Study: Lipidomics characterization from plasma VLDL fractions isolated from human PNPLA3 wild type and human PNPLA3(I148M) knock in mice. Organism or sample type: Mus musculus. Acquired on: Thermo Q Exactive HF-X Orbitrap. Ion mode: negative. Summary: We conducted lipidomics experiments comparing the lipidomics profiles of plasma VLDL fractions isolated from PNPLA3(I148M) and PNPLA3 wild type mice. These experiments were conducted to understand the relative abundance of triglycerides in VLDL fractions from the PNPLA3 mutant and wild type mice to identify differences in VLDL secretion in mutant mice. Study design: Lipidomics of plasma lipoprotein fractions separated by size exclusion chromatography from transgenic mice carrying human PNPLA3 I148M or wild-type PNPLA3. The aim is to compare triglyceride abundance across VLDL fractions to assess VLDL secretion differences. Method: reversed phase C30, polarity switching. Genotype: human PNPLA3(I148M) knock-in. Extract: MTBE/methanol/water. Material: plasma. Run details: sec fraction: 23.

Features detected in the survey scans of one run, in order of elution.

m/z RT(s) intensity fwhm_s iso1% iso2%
250.160 1339 9.1e4 30 - -
446.906 1339 8.8e4 10 - -
362.876 1339 8.3e4 15 - -
204.970 1339 1.9e5 7 - -
521.914 1339 1.7e5 23 - -
212.988 1339 1.6e5 10 - -
314.109 1339 1.4e5 15 - -
736.586 1339 1.3e5 23 - -
421.943 1339 1.3e5 6 - -
333.939 1339 1.2e5 21 - -
539.505 1339 1.1e5 12 - -
375.164 1339 1.1e5 4 - -
279.010 1339 1.0e5 4 - -
262.990 1339 1.0e5 7 - -
496.483 1339 9.9e4 15 - -
282.087 1339 9.9e4 12 - -
237.088 1339 8.1e4 11 - -
565.557 1340 2.0e5 9 - -
218.078 1340 1.6e5 18 - -
556.871 1340 1.4e5 9 - -
285.967 1340 1.3e5 14 - -
358.086 1340 1.2e5 22 - -
510.882 1340 1.2e5 19 - -
257.126 1340 1.2e5 34 - -
486.953 1340 1.1e5 21 - -
244.107 1340 1.1e5 89 - -
286.027 1340 1.1e5 6 - -
264.095 1340 1.1e5 8 - -
346.998 1340 1.1e5 5 - -
239.129 1340 1.1e5 24 - -
489.930 1340 1.1e5 13 - -
267.011 1340 9.8e4 17 - -
303.132 1340 9.7e4 16 - -
334.997 1340 9.6e4 5 - -
535.936 1340 8.5e4 4 - -
442.895 1341 2.0e5 10 - -
707.693 1341 1.7e5 17 - -
396.891 1341 1.7e5 9 - -
236.930 1341 1.2e5 4 - -
253.089 1341 1.2e5 8 - -
578.869 1341 1.1e5 5 - -
371.902 1341 1.1e5 33 - -
623.600 1341 1.1e5 17 - -
737.581 1341 1.1e5 24 - -
266.075 1341 1.1e5 9 - -
227.115 1341 9.3e4 18 - -
469.914 1341 8.5e4 7 - -
356.978 1341 7.6e4 10 - -
414.985 1341 7.5e4 6 - -
317.966 1342 1.3e5 22 - -
715.614 1342 1.2e5 4 - -
247.094 1342 1.2e5 33 - -
264.934 1342 1.2e5 14 - -
383.353 1342 1.2e5 6 - -
329.158 1342 1.2e5 36 - -
294.098 1342 1.0e5 7 - -
440.419 1342 9.6e4 14 - -
202.918 1342 8.6e4 4 - -
653.609 1342 7.8e4 10 - -
300.976 1343 1.5e5 19 - -
456.898 1343 1.0e5 19 - -
710.650 1343 9.7e4 9 - -
386.130 1343 9.5e4 23 - -
529.472 1344 9.8e4 34 - -
681.640 1344 8.0e4 5 - -
385.135 1346 9.0e4 11 - -
514.455 1346 1.1e5 37 - -
460.892 1346 1.1e5 37 - -
668.627 1347 1.8e5 99 - -
257.940 1347 1.0e5 13 - -
249.120 1347 9.3e4 7 - -
248.827 1348 9.4e4 20 - -
620.865 1348 9.4e4 8 - -
486.424 1348 9.4e4 19 - -
262.075 1349 1.2e5 26 - -
752.721 1349 1.2e5 20 - -
428.964 1350 2.0e5 24 - -
250.981 1350 1.1e5 20 - -
236.930 1350 9.5e4 9 - -
439.889 1350 7.7e4 5 - -
243.060 1351 1.1e5 18 - -
219.098 1351 7.7e4 5 - -
421.943 1351 7.3e4 9 - -
585.536 1351 7.2e4 11 - -
213.099 1351 6.8e4 9 - -
594.964 1352 1.1e5 28 - -
570.889 1352 9.7e4 8 - -
276.104 1352 9.2e4 5 - -
808.785 1352 8.3e4 12 - -
342.053 1352 7.1e4 11 - -
300.132 1352 6.8e4 7 - -
570.517 1353 9.3e4 16 - -
504.878 1353 7.1e4 6 - -
522.911 1353 6.4e4 8 - -
248.730 1354 1.5e5 37 - -
838.948 1354 9.5e4 13 - -
578.871 1354 8.0e4 5 - -
598.549 1354 7.2e4 8 - -
215.128 1354 5.2e4 7 - -
221.154 1354 1.1e5 8 - -
230.041 1354 9.2e4 28 - -
274.977 1354 6.7e4 8 - -
229.108 1354 6.3e4 14 - -
269.140 1355 9.6e4 14 - -
248.830 1356 1.0e5 8 - -
496.483 1356 5.9e4 6 - -
835.813 1357 1.2e5 45 - -
814.602 1358 1.5e5 36 - -
798.607 1358 1.0e5 9 - -
375.164 1358 7.9e4 7 - -
557.504 1358 7.4e4 8 - -
779.749 1359 1.6e5 26 - -
696.659 1360 2.0e5 6 - -
506.873 1360 1.0e5 28 - -
854.961 1360 9.4e4 14 - -
457.389 1363 1.8e5 93 - -
486.424 1363 1.2e5 4 - -
466.945 1363 1.1e5 37 - -
221.154 1363 1.0e5 4 - -
653.609 1363 1.0e5 7 - -
236.106 1363 1.3e5 47 - -
227.115 1363 8.8e4 8 - -
553.502 1363 7.1e4 10 - -
525.472 1364 1.8e5 10 - -
511.474 1364 1.7e5 14 - -
713.622 1364 1.7e5 7 - -
852.965 1364 1.7e5 20 - -
691.698 1364 1.5e5 10 - -
656.886 1364 1.5e5 51 - -
273.121 1364 1.3e5 122 - -
279.121 1364 7.7e4 8 - -
346.998 1365 1.9e5 9 - -
317.082 1365 1.7e5 11 - -
216.118 1365 1.5e5 46 - -
678.686 1365 1.1e5 16 - -
249.033 1365 1.1e5 5 - -
744.600 1365 1.1e5 7 - -
341.158 1365 8.4e4 12 - -
652.634 1365 7.7e4 8 - -
512.879 1365 7.1e4 5 - -
301.077 1366 1.8e5 6 - -
621.620 1366 1.8e5 61 - -
265.951 1366 1.8e5 9 - -
455.152 1366 1.7e5 40 - -
334.998 1366 1.7e5 6 - -
470.973 1366 1.6e5 6 - -
308.917 1366 1.6e5 8 - -
371.902 1366 1.5e5 30 - -
257.126 1366 1.4e5 24 - -
393.130 1366 1.3e5 3 - -
567.537 1366 1.3e5 11 - -
737.582 1366 1.2e5 14 - -
514.894 1366 1.2e5 4 - -
332.922 1366 1.2e5 10 - -
705.715 1366 1.2e5 11 - -
304.127 1366 1.2e5 10 - -
294.098 1366 1.1e5 9 - -
385.135 1366 1.1e5 20 - -
522.912 1366 1.1e5 29 - -
342.053 1366 1.0e5 13 - -
383.354 1366 1.0e5 11 - -
301.527 1366 1.0e5 12 - -
255.110 1366 9.7e4 6 - -
208.072 1366 9.6e4 7 - -
264.095 1366 9.3e4 21 - -
343.926 1367 1.9e5 8 - -
402.985 1367 1.9e5 7 - -
321.944 1367 1.9e5 6 - -
446.906 1367 1.9e5 5 - -
367.135 1367 1.7e5 18 - -
362.941 1367 1.7e5 7 - -
400.910 1367 1.7e5 11 - -
240.929 1367 1.7e5 4 - -
595.569 1367 1.4e5 22 - -
538.961 1367 1.4e5 7 - -
536.885 1367 1.4e5 7 - -
400.109 1367 1.3e5 11 - -
469.914 1367 1.3e5 6 - -
355.124 1367 1.3e5 9 - -
457.919 1367 1.3e5 4 - -
258.121 1367 1.3e5 12 - -
376.904 1367 1.2e5 4 - -
719.588 1367 1.2e5 13 - -
507.877 1367 1.2e5 9 - -
323.036 1367 1.1e5 9 - -
735.725 1367 1.1e5 14 - -
365.135 1367 1.1e5 13 - -
414.985 1367 9.9e4 7 - -
733.745 1367 9.2e4 7 - -
559.440 1367 9.2e4 8 - -
606.950 1367 9.0e4 8 - -
427.156 1367 8.9e4 7 - -
677.683 1368 2.0e5 10 - -
421.943 1368 1.8e5 9 - -
578.870 1368 1.7e5 9 - -
439.889 1368 1.7e5 14 - -
679.662 1368 1.7e5 9 - -
294.953 1368 1.7e5 10 - -
327.093 1368 1.6e5 8 - -
401.926 1368 1.5e5 10 - -
435.895 1368 1.4e5 5 - -
241.095 1368 1.3e5 43 - -
293.103 1368 1.3e5 19 - -
539.506 1368 1.2e5 15 - -
262.124 1368 1.2e5 14 - -
244.107 1368 1.2e5 99 - -
468.897 1368 1.2e5 5 - -
389.931 1368 1.1e5 7 - -
286.116 1368 1.1e5 26 - -
329.071 1368 1.0e5 9 - -
548.883 1368 9.5e4 25 - -
387.164 1368 8.4e4 5 - -
715.614 1368 8.1e4 7 - -
292.090 1369 1.9e5 11 - -
204.970 1369 1.8e5 11 - -
521.915 1369 1.7e5 11 - -
651.631 1369 1.6e5 10 - -
386.130 1369 1.3e5 17 - -
329.158 1369 1.3e5 40 - -
208.049 1369 1.3e5 8 - -
296.890 1369 1.3e5 6 - -
303.132 1369 1.0e5 11 - -
262.990 1369 1.0e5 15 - -
775.793 1369 1.0e5 6 - -
375.164 1369 9.6e4 4 - -
371.169 1369 9.5e4 19 - -
486.952 1369 8.4e4 17 - -
523.510 1370 2.0e5 11 - -
762.603 1370 1.9e5 11 - -
743.596 1370 1.8e5 10 - -
249.150 1370 1.5e5 44 - -
757.648 1370 1.5e5 7 - -
372.127 1370 1.3e5 11 - -
213.099 1370 1.0e5 17 - -
454.436 1370 1.6e5 22 - -
276.104 1370 1.3e5 40 - -
724.873 1370 1.1e5 10 - -
315.082 1370 1.1e5 7 - -
300.976 1370 9.0e4 27 - -
247.795 1371 8.7e4 43 - -
458.392 1371 8.7e4 9 - -
250.160 1371 7.6e4 19 - -
325.185 1373 1.7e5 98 - -
727.601 1373 1.1e5 5 - -
854.962 1373 9.7e4 16 - -
317.966 1375 1.2e5 45 - -
780.753 1375 1.0e5 33 - -
403.159 1375 8.9e4 9 - -
506.872 1376 8.1e4 5 - -
202.918 1376 6.2e4 13 - -
248.829 1377 1.2e5 18 - -
230.041 1377 1.1e5 32 - -
231.048 1377 9.3e4 7 - -
249.219 1377 7.9e4 8 - -
556.872 1377 7.7e4 15 - -
229.937 1378 1.0e5 6 - -
793.631 1378 9.5e4 5 - -
269.140 1378 9.3e4 32 - -
472.936 1378 1.0e5 26 - -
751.718 1379 2.0e5 51 - -
346.872 1379 1.1e5 13 - -
567.538 1379 9.8e4 7 - -
237.088 1379 8.5e4 5 - -
267.011 1379 7.4e4 8 - -
529.472 1380 1.5e5 16 - -
525.471 1380 1.1e5 6 - -
257.940 1380 9.3e4 5 - -
303.132 1380 9.1e4 4 - -
471.405 1381 2.0e5 31 - -
227.093 1381 7.6e4 9 - -
383.353 1381 7.4e4 4 - -
426.951 1382 1.2e5 67 - -
542.486 1382 1.2e5 104 - -
247.094 1382 1.1e5 22 - -
456.898 1382 1.1e5 17 - -
471.147 1382 8.7e4 13 - -
585.535 1382 6.2e4 7 - -
248.937 1383 1.5e5 5 - -
808.784 1383 1.1e5 12 - -
557.503 1383 9.4e4 19 - -
664.671 1383 9.0e4 11 - -
542.855 1383 8.5e4 14 - -
426.985 1384 1.2e5 45 - -
246.121 1384 9.3e4 17 - -
301.525 1384 9.2e4 20 - -
212.988 1384 8.1e4 7 - -
357.229 1384 7.0e4 9 - -
552.545 1384 5.8e4 8 - -
400.109 1385 8.9e4 23 - -
724.691 1385 1.5e5 25 - -
835.813 1385 1.3e5 51 - -
506.873 1386 1.0e5 14 - -
361.148 1386 1.0e5 12 - -
544.967 1387 1.2e5 39 - -
679.662 1387 7.2e4 12 - -
453.136 1388 8.0e4 6 - -
490.859 1388 7.1e4 9 - -
385.135 1388 6.3e4 5 - -
710.651 1389 1.3e5 7 - -
482.466 1389 7.0e4 17 - -
202.918 1389 6.0e4 6 - -
248.731 1390 1.5e5 31 - -
317.082 1390 1.0e5 28 - -
588.836 1390 7.1e4 6 - -
653.608 1391 1.5e5 27 - -
663.667 1391 1.1e5 14 - -
331.113 1391 9.2e4 14 - -
836.816 1391 8.1e4 12 - -
510.498 1391 7.7e4 15 - -
681.641 1391 7.3e4 5 - -
494.853 1392 1.0e5 16 - -
227.115 1392 7.1e4 14 - -
224.922 1393 1.7e5 26 - -
466.945 1393 1.0e5 87 - -
510.882 1393 1.0e5 12 - -
756.945 1394 9.4e4 6 - -
486.951 1394 9.3e4 6 - -
315.103 1395 8.5e4 21 - -
607.604 1395 7.4e4 8 - -
727.601 1396 7.5e4 10 - -
239.129 1396 7.3e4 7 - -
358.087 1397 1.0e5 66 - -
224.920 1398 2.0e5 35 - -
262.075 1398 1.7e5 12 - -
200.919 1398 9.6e4 28 - -
522.911 1398 9.0e4 4 - -
249.121 1398 8.7e4 7 - -
444.974 1398 7.6e4 12 - -
213.099 1399 9.7e4 40 - -
919.906 1399 8.2e4 9 - -
838.949 1400 1.3e5 47 - -
485.162 1400 7.6e4 18 - -
267.010 1400 7.5e4 6 - -
371.169 1400 7.5e4 7 - -
219.098 1401 7.8e4 12 - -
202.918 1401 7.3e4 3 - -
264.934 1401 1.0e5 14 - -
572.888 1401 1.0e5 40 - -
439.889 1401 8.6e4 10 - -
705.714 1401 8.4e4 12 - -
294.954 1401 7.5e4 4 - -
247.794 1401 7.4e4 4 - -
225.897 1402 1.4e5 28 - -
570.518 1402 8.6e4 22 - -
227.115 1402 8.3e4 7 - -
719.587 1402 7.2e4 12 - -
763.605 1402 6.7e4 9 - -
341.158 1402 6.4e4 7 - -
752.721 1403 1.2e5 39 - -
269.140 1403 1.0e5 5 - -
506.872 1403 9.8e4 8 - -
300.132 1403 8.1e4 10 - -
808.785 1403 7.7e4 12 - -
262.124 1404 1.1e5 22 - -
691.698 1404 8.6e4 12 - -
710.651 1404 8.2e4 4 - -
468.451 1405 1.1e5 11 - -
507.876 1405 1.0e5 8 - -
315.143 1405 7.5e4 12 - -
594.964 1406 1.3e5 25 - -
472.936 1406 1.1e5 22 - -
529.473 1406 9.1e4 4 - -
361.149 1406 9.0e4 10 - -
212.911 1406 7.2e4 10 - -
323.036 1407 7.6e4 9 - -
807.781 1408 1.6e5 47 - -
249.023 1408 1.1e5 25 - -
208.073 1408 7.8e4 10 - -
383.354 1408 6.6e4 10 - -
490.859 1408 6.6e4 10 - -
607.605 1408 1.2e5 5 - -
719.587 1408 1.2e5 10 - -
458.895 1408 1.1e5 14 - -
221.154 1408 9.7e4 37 - -
231.048 1408 9.1e4 16 - -
250.981 1409 1.2e5 125 - -
248.827 1409 9.8e4 15 - -
286.116 1410 1.0e5 15 - -
265.148 1410 6.8e4 8 - -
514.922 1411 1.3e5 59 - -
371.169 1411 8.6e4 7 - -
394.976 1411 7.3e4 8 - -
248.830 1412 1.2e5 34 - -
585.535 1412 9.9e4 13 - -
548.883 1412 9.4e4 9 - -
621.621 1412 7.4e4 7 - -
236.106 1413 1.2e5 53 - -
257.126 1413 1.2e5 31 - -
384.084 1413 9.7e4 24 - -
250.160 1413 8.9e4 21 - -
557.502 1413 8.3e4 22 - -
522.911 1413 8.1e4 10 - -
863.844 1414 1.2e5 58 - -
301.525 1414 8.7e4 35 - -
604.851 1414 7.7e4 7 - -
327.093 1414 7.6e4 6 - -
468.451 1415 1.1e5 34 - -
752.721 1415 1.0e5 13 - -
710.650 1415 9.9e4 6 - -
492.856 1415 9.4e4 43 - -
